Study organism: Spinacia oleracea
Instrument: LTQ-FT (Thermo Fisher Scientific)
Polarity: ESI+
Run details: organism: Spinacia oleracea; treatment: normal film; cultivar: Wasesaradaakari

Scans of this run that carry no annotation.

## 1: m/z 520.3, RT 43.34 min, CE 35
ProductMz	rel. int. %
184.1	35
502.3	100

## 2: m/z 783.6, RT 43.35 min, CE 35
ProductMz	rel. int. %
310.3	5
355.3	12
356.4	12
500.3	7
501.5	8
504.4	26
505.5	18
518.0	17
519.3	13
522.5	22
523.4	8
527.4	9
557.3	7
600.7	6
641.3	30
642.5	100
652.3	4
656.7	7
685.3	4
711.3	5
723.8	27

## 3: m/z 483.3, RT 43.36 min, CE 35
ProductMz	rel. int. %
151.4	8
184.1	15
262.3	11
266.8	8
287.4	22
305.5	6
307.1	5
311.3	41
337.3	6
342.5	5
350.3	9
367.2	7
368.3	6
401.2	6
402.4	7
447.2	30
455.3	7
465.1	100
468.1	9

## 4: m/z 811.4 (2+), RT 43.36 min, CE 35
ProductMz	rel. int. %
666.0	24
666.9	8
680.1	81
681.0	20
722.8	26
727.9	8
736.3	45
737.0	100
787.7	5
788.3	14
789.0	5
793.6	9
994.5	6
995.5	4
1065.4	10
1066.4	8
1164.5	21
1165.5	19
1166.5	6
1221.4	9
1222.4	11

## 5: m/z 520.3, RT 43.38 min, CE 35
ProductMz	rel. int. %
184.2	40
502.3	100

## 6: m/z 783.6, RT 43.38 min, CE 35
ProductMz	rel. int. %
237.3	6
278.2	5
356.0	5
370.3	7
441.1	5
454.9	5
500.5	26
501.3	12
504.4	14
505.4	4
521.6	4
523.3	7
628.1	4
641.6	27
642.4	100

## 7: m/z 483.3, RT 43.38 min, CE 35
ProductMz	rel. int. %
147.3	13
159.3	22
197.1	6
267.0	10
333.3	8
335.0	49
341.3	12
361.2	9
367.8	15
387.9	11
390.4	14
400.3	11
426.2	7
447.0	9
464.6	38
465.2	100
466.2	47

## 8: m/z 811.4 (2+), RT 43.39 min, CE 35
ProductMz	rel. int. %
665.7	9
666.4	26
671.4	4
680.1	91
680.9	19
722.7	28
723.5	7
727.7	8
728.4	5
736.3	54
736.9	100
788.1	19
789.1	7
792.8	6
793.5	10
994.5	6
1065.3	10
1066.3	11
1164.5	24
1165.5	22
1166.5	6
1221.4	13
1222.4	16
1223.4	4

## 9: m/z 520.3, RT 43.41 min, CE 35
ProductMz	rel. int. %
184.1	39
502.3	100

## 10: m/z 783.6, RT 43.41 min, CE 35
ProductMz	rel. int. %
221.9	7
355.4	35
356.4	16
429.6	10
448.1	7
500.3	60
501.3	38
501.9	7
502.7	7
504.4	68
505.4	27
518.3	6
519.2	10
521.4	9
522.4	40
523.3	7
530.2	10
560.6	6
600.5	15
617.5	8
641.8	100
642.6	80
651.9	6
685.3	6
723.5	26
724.2	18
737.2	16
765.6	15

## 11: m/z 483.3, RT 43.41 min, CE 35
ProductMz	rel. int. %
182.7	5
185.3	10
216.0	7
239.2	7
285.0	9
287.2	10
311.2	45
335.3	7
369.4	14
379.0	9
383.2	11
411.3	5
421.4	11
422.9	14
445.5	15
447.5	11
455.3	34
464.4	100
465.2	79
466.1	31

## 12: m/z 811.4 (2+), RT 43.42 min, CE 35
ProductMz	rel. int. %
308.3	4
666.1	32
667.0	7
680.1	92
680.9	15
722.6	18
723.5	5
727.9	10
736.3	59
736.9	100
737.9	5
788.1	20
788.8	5
793.4	13
994.3	6
995.4	4
1065.3	9
1066.4	9
1164.4	23
1165.4	23
1166.5	9
1221.4	10
1222.4	13
1223.5	5

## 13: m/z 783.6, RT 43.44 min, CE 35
ProductMz	rel. int. %
264.3	11
269.0	6
355.6	11
499.8	8
500.8	32
501.4	20
502.4	36
504.2	46
505.3	19
518.3	18
519.1	7
522.4	58
523.5	5
526.4	7
541.0	12
543.6	19
609.0	10
610.3	6
629.2	26
642.1	100
642.7	59
661.9	15
685.5	21
686.1	10
694.3	21
719.6	6
723.8	24
739.3	9

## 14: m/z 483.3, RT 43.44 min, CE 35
ProductMz	rel. int. %
171.1	14
255.3	18
265.4	73
283.3	34
311.1	24
365.4	51
391.4	24
398.2	21
401.5	29
402.4	40
406.8	60
409.6	82
411.3	58
441.9	41
465.2	100
466.4	96
467.6	38

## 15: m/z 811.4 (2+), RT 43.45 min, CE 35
ProductMz	rel. int. %
308.2	4
666.1	26
666.8	6
679.8	36
680.5	69
722.6	24
723.5	6
727.6	8
728.6	5
736.3	58
736.9	100
737.9	6
788.1	21
788.9	7
793.6	13
994.3	6
995.4	6
1065.4	15
1066.4	9
1164.5	25
1165.4	22
1166.6	6
1221.5	13
1222.5	15
1223.6	4

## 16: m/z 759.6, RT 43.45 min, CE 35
ProductMz	rel. int. %
577.5	4
617.4	81
618.3	48
634.2	5
682.6	5
735.2	7
741.3	100

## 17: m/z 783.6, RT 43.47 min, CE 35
ProductMz	rel. int. %
237.2	10
269.3	4
270.4	4
335.1	5
355.5	7
359.9	4
500.2	7
501.3	52
503.6	8
504.7	28
505.5	18
522.3	14
523.2	25
523.9	5
555.6	4
599.6	6
624.3	4
641.9	91
642.6	100
672.3	5
685.5	5
708.8	9
723.7	20
740.4	7

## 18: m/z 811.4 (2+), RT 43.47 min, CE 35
ProductMz	rel. int. %
666.1	27
666.9	5
679.7	36
680.5	51
722.6	23
727.7	5
736.6	100
737.4	21
788.1	16
788.9	5
793.1	6
793.9	7
994.4	5
1065.4	11
1066.4	6
1164.4	21
1165.5	17
1166.4	5
1221.4	11
1222.4	9

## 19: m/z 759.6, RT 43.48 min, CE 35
ProductMz	rel. int. %
503.8	5
539.4	7
558.4	4
617.4	38
618.6	62
682.4	15
741.5	100

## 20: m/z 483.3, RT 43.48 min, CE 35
ProductMz	rel. int. %
159.3	14
166.4	20
184.1	33
231.1	19
241.4	37
255.5	81
264.9	16
266.7	18
267.5	41
288.0	19
307.3	9
324.9	15
342.4	34
354.3	28
437.4	9
443.2	26
450.3	9
460.8	34
464.6	81
465.4	96
466.3	100

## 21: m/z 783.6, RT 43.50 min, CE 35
ProductMz	rel. int. %
355.3	26
500.2	70
501.3	12
502.3	7
504.3	57
505.2	10
518.3	33
519.2	6
522.2	34
599.6	11
600.6	13
641.4	100
642.3	42
651.7	4
652.4	13
671.0	6
672.1	6
723.5	13
765.5	5

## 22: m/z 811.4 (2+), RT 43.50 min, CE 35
ProductMz	rel. int. %
665.8	13
666.5	15
680.0	69
681.0	11
722.3	8
723.0	14
727.6	6
736.6	100
737.4	21
787.8	7
788.5	12
793.1	6
793.9	7
994.4	6
1065.3	10
1066.4	5
1164.5	18
1165.5	15
1221.4	10
1222.5	9

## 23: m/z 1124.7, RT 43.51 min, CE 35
ProductMz	rel. int. %
994.5	4
995.5	8
1038.5	6
1065.5	39
1066.5	100
1067.7	8
1105.8	11
1106.6	26

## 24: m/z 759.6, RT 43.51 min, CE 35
ProductMz	rel. int. %
496.2	5
617.4	34
618.5	42
682.1	8
741.4	100

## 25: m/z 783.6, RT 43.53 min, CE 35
ProductMz	rel. int. %
269.4	5
270.5	5
355.4	13
500.2	5
504.4	14
518.6	8
519.5	8
522.4	11
523.3	6
641.4	16
642.4	100
721.4	18
723.4	22

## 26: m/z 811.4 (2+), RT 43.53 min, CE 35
ProductMz	rel. int. %
666.1	21
666.9	5
679.8	32
680.5	48
722.3	10
723.0	15
727.7	5
736.6	100
737.5	15
787.8	8
788.6	11
793.1	6
793.9	5
994.3	4
1065.4	8
1066.4	6
1164.4	18
1165.4	16
1166.4	5
1221.5	11
1222.4	9

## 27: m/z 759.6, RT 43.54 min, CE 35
ProductMz	rel. int. %
478.6	5
576.8	4
617.4	71
618.5	64
682.3	11
741.5	100

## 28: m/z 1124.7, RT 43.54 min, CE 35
ProductMz	rel. int. %
994.6	4
995.5	8
1038.6	7
1065.5	40
1066.6	100
1067.7	7
1105.7	10
1106.6	23

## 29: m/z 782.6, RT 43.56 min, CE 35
ProductMz	rel. int. %
355.4	14
500.2	16
504.5	19
518.3	6
522.1	6
599.4	5
641.4	100
723.3	6

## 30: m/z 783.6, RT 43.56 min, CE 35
ProductMz	rel. int. %
308.3	5
355.4	28
356.7	7
483.5	9
500.2	64
501.3	15
504.4	38
505.3	18
518.2	44
519.5	12
522.3	94
523.4	14
599.8	19
641.3	48
642.4	100
703.2	15
723.3	41
724.0	7

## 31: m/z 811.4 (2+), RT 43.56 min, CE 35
ProductMz	rel. int. %
666.0	25
667.0	5
680.0	73
681.0	11
722.3	9
723.0	12
727.6	5
736.6	100
737.4	18
787.8	8
788.5	10
793.1	7
794.0	4
994.4	5
1065.4	11
1066.4	7
1164.4	20
1165.5	14
1221.4	10
1222.5	9

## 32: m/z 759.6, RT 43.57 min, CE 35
ProductMz	rel. int. %
337.4	4
576.7	4
617.5	45
618.5	75
634.7	7
682.5	5
697.6	6
741.5	100

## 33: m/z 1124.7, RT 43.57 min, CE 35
ProductMz	rel. int. %
995.5	8
1038.5	6
1065.7	33
1066.6	100
1067.6	10
1105.7	8
1106.6	27

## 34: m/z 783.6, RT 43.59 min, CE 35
ProductMz	rel. int. %
252.5	5
314.2	9
355.5	58
358.5	5
385.2	11
445.3	5
446.1	4
500.3	47
501.3	26
504.4	37
505.2	36
518.1	68
519.6	4
520.4	28
522.2	54
523.3	16
572.3	9
575.3	6
599.6	12
635.3	8
641.4	62
642.6	100
708.4	6
723.6	11
724.5	19
736.2	13

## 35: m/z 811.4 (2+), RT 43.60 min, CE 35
ProductMz	rel. int. %
666.1	19
679.7	32
680.5	42
722.6	16
723.4	5
727.6	6
736.6	100
737.4	12
788.1	16
793.2	5
793.9	4
1065.4	8
1066.5	6
1164.5	16
1165.5	16
1166.5	4
1221.5	8
1222.5	9

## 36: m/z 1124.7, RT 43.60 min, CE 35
ProductMz	rel. int. %
995.5	9
1038.6	6
1065.5	28
1066.5	100
1067.5	7
1105.5	6
1106.6	29

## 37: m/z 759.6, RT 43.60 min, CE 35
ProductMz	rel. int. %
617.5	42
618.6	58
682.5	5
741.5	100

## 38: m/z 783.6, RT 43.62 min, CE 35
ProductMz	rel. int. %
250.1	6
251.4	7
322.2	5
356.2	30
359.3	6
445.4	6
500.1	49
501.3	15
502.9	12
504.5	57
518.1	18
519.4	18
520.6	13
522.6	17
523.4	12
559.2	17
599.3	12
627.8	10
641.5	100
642.3	46
671.5	11
673.7	7
706.1	6
722.6	8
723.6	16
724.8	12
751.3	17
763.8	8

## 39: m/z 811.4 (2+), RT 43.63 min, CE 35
ProductMz	rel. int. %
665.8	14
666.6	11
680.0	61
681.0	16
722.3	11
723.1	15
727.8	6
736.6	100
737.5	17
787.8	10
788.5	10
793.5	5
994.4	6
1065.4	10
1066.4	5
1164.5	20
1165.5	15
1166.4	4
1221.5	9
1222.5	7

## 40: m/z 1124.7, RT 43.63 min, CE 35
ProductMz	rel. int. %
864.4	4
995.5	8
1038.6	6
1065.7	30
1066.6	100
1067.6	9
1105.7	5
1106.6	29

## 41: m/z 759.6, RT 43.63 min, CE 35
ProductMz	rel. int. %
281.2	5
604.4	7
617.5	91
618.5	58
681.7	4
682.4	13
741.4	100

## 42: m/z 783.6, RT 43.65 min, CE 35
ProductMz	rel. int. %
321.4	9
323.9	6
445.2	8
474.5	8
500.2	48
501.4	38
502.3	9
504.5	49
505.3	18
518.4	12
522.4	54
523.4	5
538.1	6
575.3	8
577.5	8
599.7	11
600.4	23
641.6	34
642.5	100
685.3	6
705.5	4
723.3	22
724.5	30

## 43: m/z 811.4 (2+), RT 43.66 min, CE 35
ProductMz	rel. int. %
666.1	24
679.7	31
680.5	42
722.6	17
728.0	5
736.6	100
737.5	15
788.0	15
788.9	5
793.1	6
994.4	5
1065.4	8
1066.4	4
1164.4	18
1165.4	13
1221.5	10
1222.5	7

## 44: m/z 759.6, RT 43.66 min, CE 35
ProductMz	rel. int. %
617.3	43
618.6	47
682.3	9
727.1	6
741.5	100

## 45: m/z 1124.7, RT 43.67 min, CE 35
ProductMz	rel. int. %
995.5	8
1038.5	6
1065.5	36
1066.5	100
1067.6	8
1105.8	12
1106.6	20

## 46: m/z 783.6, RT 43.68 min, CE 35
ProductMz	rel. int. %
331.1	4
355.3	21
368.4	12
378.2	5
394.0	4
407.3	5
445.9	7
446.7	4
488.8	5
500.3	58
501.4	28
504.3	47
505.4	28
514.6	5
518.3	10
519.4	5
522.3	36
587.3	7
599.6	26
600.5	7
641.3	100
642.4	41
723.1	41
724.3	14
740.3	4

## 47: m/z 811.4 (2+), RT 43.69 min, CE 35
ProductMz	rel. int. %
666.1	22
667.0	5
680.1	64
681.0	8
722.2	7
723.0	14
728.5	4
736.6	100
737.4	24
787.8	5
788.5	13
793.1	6
793.8	6
994.3	4
995.3	4
1065.4	10
1066.4	6
1164.5	15
1165.5	16
1166.5	6
1221.4	7
1222.4	8

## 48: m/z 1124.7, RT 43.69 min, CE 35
ProductMz	rel. int. %
864.5	4
994.6	7
995.5	8
1038.6	6
1065.5	72
1066.6	100
1067.5	7
1105.6	16
1106.6	26

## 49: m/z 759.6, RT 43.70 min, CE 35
ProductMz	rel. int. %
617.4	64
618.4	63
682.2	11
741.4	100

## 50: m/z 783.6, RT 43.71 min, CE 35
ProductMz	rel. int. %
336.0	5
355.0	13
355.8	5
356.5	12
488.2	5
500.4	26
501.1	10
504.5	27
518.3	27
519.3	6
522.4	38
523.4	14
558.7	16
595.9	10
599.6	8
641.4	51
642.3	100
643.0	5
652.8	5
711.4	6
723.3	26

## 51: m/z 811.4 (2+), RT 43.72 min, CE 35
ProductMz	rel. int. %
665.8	12
666.5	16
680.0	79
681.0	14
722.5	12
723.1	12
727.6	6
736.6	100
737.5	20
787.9	8
788.6	12
793.1	6
793.9	6
994.3	6
1065.4	8
1066.4	6
1164.4	18
1165.4	15
1166.4	4
1221.5	11
1222.5	11
1223.7	4
